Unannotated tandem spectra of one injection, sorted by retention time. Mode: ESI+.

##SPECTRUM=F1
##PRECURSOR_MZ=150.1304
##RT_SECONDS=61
# m/e,RelativeIntensity (%)
150.129,11
136.157,5
136.105,10
135.104,100
134.941,5
134.097,44
122.094,7
120.081,25
107.071,9
95.061,8
94.037,8
90.973,8

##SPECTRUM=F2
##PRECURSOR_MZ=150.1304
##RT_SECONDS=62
# m/e,RelativeIntensity (%)
150.128,33
136.108,14
135.104,100
134.945,6
134.098,48
133.978,7
122.098,7
121.095,8
120.083,25
116.944,7
106.065,6
95.072,8
91.052,10

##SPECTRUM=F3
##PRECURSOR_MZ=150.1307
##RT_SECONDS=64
# m/e,RelativeIntensity (%)
150.128,17
138.091,8
137.118,9
136.107,34
135.106,100
134.947,10
134.097,78
132.082,10
121.082,7
120.082,21
118.924,7
118.061,6
116.931,6
107.089,12
106.065,10
105.053,7

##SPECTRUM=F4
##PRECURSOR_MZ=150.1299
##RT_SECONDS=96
# m/e,RelativeIntensity (%)
150.126,35
148.113,10
144.914,7
139.094,8
138.950,9
136.108,25
136.053,12
135.128,9
135.103,100
134.097,87
122.023,9
120.079,31
116.930,14
107.072,18
106.063,12
106.002,12
93.082,14
91.055,13
91.041,10

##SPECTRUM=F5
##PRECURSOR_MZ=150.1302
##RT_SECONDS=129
# m/e,RelativeIntensity (%)
150.127,27
136.148,4
136.108,13
135.104,100
134.096,60
128.961,13
123.099,8
121.080,8
120.081,15
119.071,10
118.917,11
116.933,16
115.056,10
107.080,8
94.068,10
91.052,10

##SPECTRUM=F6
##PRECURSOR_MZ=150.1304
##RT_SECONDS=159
# m/e,RelativeIntensity (%)
150.129,16
148.108,6
138.930,5
136.106,14
136.085,6
135.104,100
134.097,37
122.095,7
121.094,7
121.086,5
120.081,20
119.075,9
117.058,7
116.934,7
115.056,6
107.071,6
106.062,11

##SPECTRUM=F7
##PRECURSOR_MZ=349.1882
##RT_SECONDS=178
# m/e,RelativeIntensity (%)
349.187,100
347.172,7
332.908,15
329.894,9
296.150,11
293.099,6
283.976,8
282.796,5
275.905,13
246.993,12
242.048,12
226.928,11
226.874,11
222.956,5
216.944,14
191.138,11
190.932,7
186.090,12
183.035,14
178.067,8
169.066,13
165.050,16
151.024,12
144.003,13
124.974,14

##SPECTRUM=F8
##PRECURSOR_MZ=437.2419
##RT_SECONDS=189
# m/e,RelativeIntensity (%)
437.236,100
435.239,14
402.785,11
391.144,13
378.875,12
368.091,9
348.036,12
344.377,14
340.940,9
337.864,11
333.169,12
312.863,10
304.829,13
303.202,14
301.928,7
293.822,11
291.707,7
287.903,10
282.917,15
279.120,10
279.050,12
269.075,7
261.104,9
256.149,9
240.947,9
240.141,12
224.113,9
222.899,8
197.916,15
189.050,10
155.014,9
141.996,13
137.055,10
135.117,9
127.042,12
125.109,10

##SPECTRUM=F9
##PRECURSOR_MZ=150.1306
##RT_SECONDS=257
# m/e,RelativeIntensity (%)
150.129,12
136.109,13
135.104,100
134.097,43
121.087,9
120.081,21
119.071,6
108.079,5
105.066,5
94.064,4
91.052,6

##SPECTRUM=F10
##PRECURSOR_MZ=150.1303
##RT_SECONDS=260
# m/e,RelativeIntensity (%)
150.128,16
136.105,16
135.104,100
134.095,63
120.079,13
108.079,6
107.072,6
106.066,7

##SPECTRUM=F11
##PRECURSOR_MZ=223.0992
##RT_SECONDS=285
# m/e,RelativeIntensity (%)
217.084,9
215.957,9
190.896,12
187.047,10
182.949,8
175.034,7
174.997,16
166.964,9
156.983,6
155.900,12
153.100,11
150.028,9
149.025,100
148.926,7
140.988,11
140.960,7
134.943,13
127.966,5
124.972,11
123.021,8
121.942,6
121.028,54
120.957,6
119.960,12
117.932,8
107.048,11
101.951,17
99.023,12
97.039,11
96.939,7
93.031,7

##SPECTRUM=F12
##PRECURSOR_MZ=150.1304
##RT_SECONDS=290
# m/e,RelativeIntensity (%)
150.129,16
136.109,21
135.104,100
134.098,51
122.097,4
121.085,6
120.080,23
107.072,4
106.063,8
91.052,5

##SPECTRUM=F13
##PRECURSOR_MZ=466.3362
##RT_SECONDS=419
# m/e,RelativeIntensity (%)
466.333,9
464.333,12
406.301,8
394.304,8
392.294,26
391.318,9
387.293,8
338.901,11
324.882,10
321.169,10
317.148,8
316.847,13
315.194,13
314.326,8
313.321,9
313.036,11
312.323,31
298.934,8
295.320,13
294.317,100
293.209,8
292.133,13
286.851,9
278.171,9
239.128,9
233.153,12
221.076,8
207.092,8
198.055,15
194.935,10
193.083,10
187.148,9
155.014,10
142.020,11
124.996,9
107.962,11

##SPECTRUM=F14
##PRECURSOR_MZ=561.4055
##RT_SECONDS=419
# m/e,RelativeIntensity (%)
559.401,51
559.330,67
541.352,54
533.233,58
530.337,61
527.367,58
507.324,55
503.316,69
482.074,54
479.264,59
456.013,54
449.230,59
448.855,70
448.307,60
443.307,65
442.858,71
440.249,60
427.901,64
425.295,79
421.266,54
408.836,65
407.236,70
347.246,54
341.173,86
337.880,100
334.166,73
331.229,51
330.907,65
330.089,70
315.944,50
315.145,82
301.210,76
295.185,59
231.902,85
122.947,59
118.006,73

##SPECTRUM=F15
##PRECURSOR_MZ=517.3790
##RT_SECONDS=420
# m/e,RelativeIntensity (%)
515.332,89
514.272,51
465.285,79
459.341,70
457.343,79
449.250,60
435.114,62
413.257,71
407.323,49
407.283,64
400.253,59
385.931,59
380.348,71
380.216,73
376.157,68
375.204,70
359.928,68
356.072,81
353.201,65
352.876,75
344.825,64
342.865,71
341.176,95
340.191,81
333.886,78
317.161,54
298.913,87
290.143,68
278.183,76
274.914,67
259.114,64
197.083,100
189.025,57
161.023,76
127.107,94
102.054,71

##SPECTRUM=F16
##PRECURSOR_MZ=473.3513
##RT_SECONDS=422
# m/e,RelativeIntensity (%)
471.828,66
468.299,66
457.322,59
439.271,54
439.242,66
427.275,61
416.179,81
393.217,53
391.274,64
388.903,61
388.291,67
388.264,67
379.208,56
375.254,64
374.190,61
372.844,90
362.984,61
360.834,76
338.856,69
326.130,54
315.239,92
312.957,57
302.069,64
298.899,71
295.184,61
291.891,100
259.207,81
240.962,60
225.082,56
222.177,73
203.104,67
198.942,69
189.042,54
159.092,79
153.127,61
151.109,56

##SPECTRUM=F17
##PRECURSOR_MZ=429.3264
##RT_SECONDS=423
# m/e,RelativeIntensity (%)
409.897,85
381.000,86
355.212,43
352.195,78
339.706,86
330.323,28
313.144,40
312.292,58
311.287,43
301.813,54
295.260,46
292.905,68
289.258,46
280.228,68
250.020,62
238.918,86
223.095,44
209.118,65
198.976,58
195.875,33
185.008,35
179.112,53
171.025,83
162.941,64
144.098,100

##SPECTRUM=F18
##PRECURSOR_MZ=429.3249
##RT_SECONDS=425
# m/e,RelativeIntensity (%)
429.322,100
427.345,13
384.376,11
377.926,5
371.225,16
363.292,17
363.178,15
357.188,19
351.915,10
350.860,8
311.305,11
301.143,14
279.932,12
268.944,13
249.102,13
245.064,6
243.055,8
240.885,14
221.925,13
175.110,11
171.024,17
170.111,20
134.054,24
111.079,16
101.059,8

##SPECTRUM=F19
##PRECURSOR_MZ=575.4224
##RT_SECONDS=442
# m/e,RelativeIntensity (%)
575.415,100
557.147,15
530.276,11
528.206,11
521.791,13
517.368,13
517.236,12
510.271,12
491.252,12
487.281,12
459.332,12
414.803,11
413.268,14
397.173,13
392.853,10
390.313,12
383.237,10
379.208,10
373.309,10
372.709,12
372.037,13
369.172,14
324.880,11
317.214,13
309.198,15
303.229,10
301.136,14
284.948,11
280.908,13
263.211,13
252.133,10
221.940,10
201.087,12
184.086,12
182.059,11
128.952,10

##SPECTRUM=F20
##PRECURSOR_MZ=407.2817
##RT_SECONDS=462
# m/e,RelativeIntensity (%)
407.278,100
405.306,16
405.166,7
402.283,6
388.889,12
388.382,4
374.334,5
349.207,10
334.198,9
325.208,13
324.233,14
323.098,9
296.147,11
295.150,8
292.912,11
281.169,8
281.136,8
275.076,5
267.237,4
267.172,14
212.967,15
205.012,14
203.104,15
199.181,11
185.128,10
179.144,7
162.923,11
151.149,12
149.132,12
149.025,17
135.055,17
131.904,12
125.023,16

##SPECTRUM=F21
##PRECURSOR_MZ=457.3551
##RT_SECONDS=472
# m/e,RelativeIntensity (%)
457.349,100
442.333,10
421.260,5
420.836,10
364.867,12
349.265,12
331.216,10
324.855,18
323.150,12
313.140,12
310.925,15
303.083,12
289.055,14
267.122,10
259.043,11
250.101,12
234.917,15
193.124,16
189.006,12
179.098,16
149.132,11
138.061,12
133.100,15
109.064,10
107.964,16

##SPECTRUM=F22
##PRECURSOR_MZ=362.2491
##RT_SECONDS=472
# m/e,RelativeIntensity (%)
362.244,100
360.240,8
349.157,16
343.258,15
321.863,18
317.178,13
300.891,15
284.867,9
268.092,15
256.943,23
240.915,12
232.059,15
231.102,16
194.148,5
193.044,10
192.091,11
162.938,12

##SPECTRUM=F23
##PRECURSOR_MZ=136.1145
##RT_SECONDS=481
# m/e,RelativeIntensity (%)
136.112,15
134.094,30
122.091,24
121.088,100
120.081,50
119.073,11
118.063,13
117.056,12
108.079,14
107.076,9
106.065,46
94.066,16
93.055,12

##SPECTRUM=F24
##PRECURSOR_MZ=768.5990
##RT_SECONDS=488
# m/e,RelativeIntensity (%)
768.604,13
766.528,9
701.845,9
694.111,9
581.775,13
566.814,11
528.875,16
526.850,12
465.298,10
449.280,16
427.888,10
427.859,10
427.254,10
425.968,9
420.849,11
415.895,9
379.340,11
369.888,10
362.928,12
342.869,12
317.963,12
301.928,9
294.997,13
294.939,15
289.150,14
288.927,12
270.978,12
267.936,13
243.940,12
232.102,22
226.955,10
200.956,11
185.080,18
184.075,100
158.962,15
107.968,10

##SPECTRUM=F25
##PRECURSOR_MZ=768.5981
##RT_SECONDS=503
# m/e,RelativeIntensity (%)
671.762,11
654.359,13
610.808,14
607.758,15
599.758,14
587.847,10
582.897,11
570.415,15
565.113,13
564.834,11
491.282,13
491.070,13
462.840,10
431.294,13
419.346,15
419.204,13
414.292,11
413.256,15
407.258,12
404.287,14
399.225,14
372.233,10
365.163,10
363.932,17
362.934,10
328.914,15
295.947,10
267.154,11
243.936,15
226.948,27
187.084,14
185.078,16
184.070,100
183.061,19
174.139,16
125.994,19

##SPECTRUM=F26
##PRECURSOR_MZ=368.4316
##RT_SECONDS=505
# m/e,RelativeIntensity (%)
352.389,88
324.324,100
311.122,94
295.129,58
279.159,71
278.093,79
172.941,58
119.082,79
116.864,46

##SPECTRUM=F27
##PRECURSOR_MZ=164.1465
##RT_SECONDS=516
# m/e,RelativeIntensity (%)
164.150,16
149.120,29
148.113,19
146.087,20
137.097,5
136.979,16
136.107,28
135.106,100
134.095,77
121.087,27
120.083,10
118.064,12
110.056,15
107.083,15
106.073,16
104.006,12
103.054,10
98.958,15
97.990,13
95.069,13

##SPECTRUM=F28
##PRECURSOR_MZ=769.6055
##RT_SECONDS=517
# m/e,RelativeIntensity (%)
767.566,12
767.500,11
766.144,11
708.304,13
659.560,16
568.836,15
501.402,14
500.868,10
500.761,22
499.279,15
486.242,12
458.856,16
443.273,15
416.891,16
410.290,11
409.387,12
408.385,19
408.329,19
399.199,14
385.236,11
371.141,24
363.938,14
348.259,12
301.904,11
294.949,17
287.134,13
283.942,11
275.208,10
274.894,12
271.116,18
226.952,29
219.095,12
209.076,12
194.083,16
185.068,17
184.074,100

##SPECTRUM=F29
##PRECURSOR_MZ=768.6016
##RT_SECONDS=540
# m/e,RelativeIntensity (%)
766.583,18
766.471,10
765.537,12
764.447,10
751.827,17
678.803,12
639.612,11
635.505,13
593.353,12
566.355,16
517.903,14
488.922,22
480.833,13
468.424,13
465.234,14
430.928,10
415.867,16
410.886,12
362.924,15
360.256,24
359.886,10
343.333,12
329.250,19
326.810,13
295.000,21
294.940,20
270.971,19
243.943,11
228.962,18
226.985,18
226.949,50
200.952,14
184.074,100
175.959,15
158.969,18
150.130,21

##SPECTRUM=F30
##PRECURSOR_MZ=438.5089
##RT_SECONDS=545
# m/e,RelativeIntensity (%)
423.228,49
420.240,78
393.244,70
379.184,55
369.191,65
323.082,51
308.142,53
305.131,58
297.130,66
295.157,91
266.277,49
255.118,54
251.130,100
239.900,51
216.914,70
214.249,50
186.226,76
156.980,53
155.037,72
137.134,65

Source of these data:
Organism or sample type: Acropora yongei
MS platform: maXis
Preparation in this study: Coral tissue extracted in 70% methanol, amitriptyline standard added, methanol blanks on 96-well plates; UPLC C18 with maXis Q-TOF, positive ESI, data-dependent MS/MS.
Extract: 70% methanol
Method: C18 UPLC, positive ESI, maXis Q-TOF
Material: coral tissue extract
Study: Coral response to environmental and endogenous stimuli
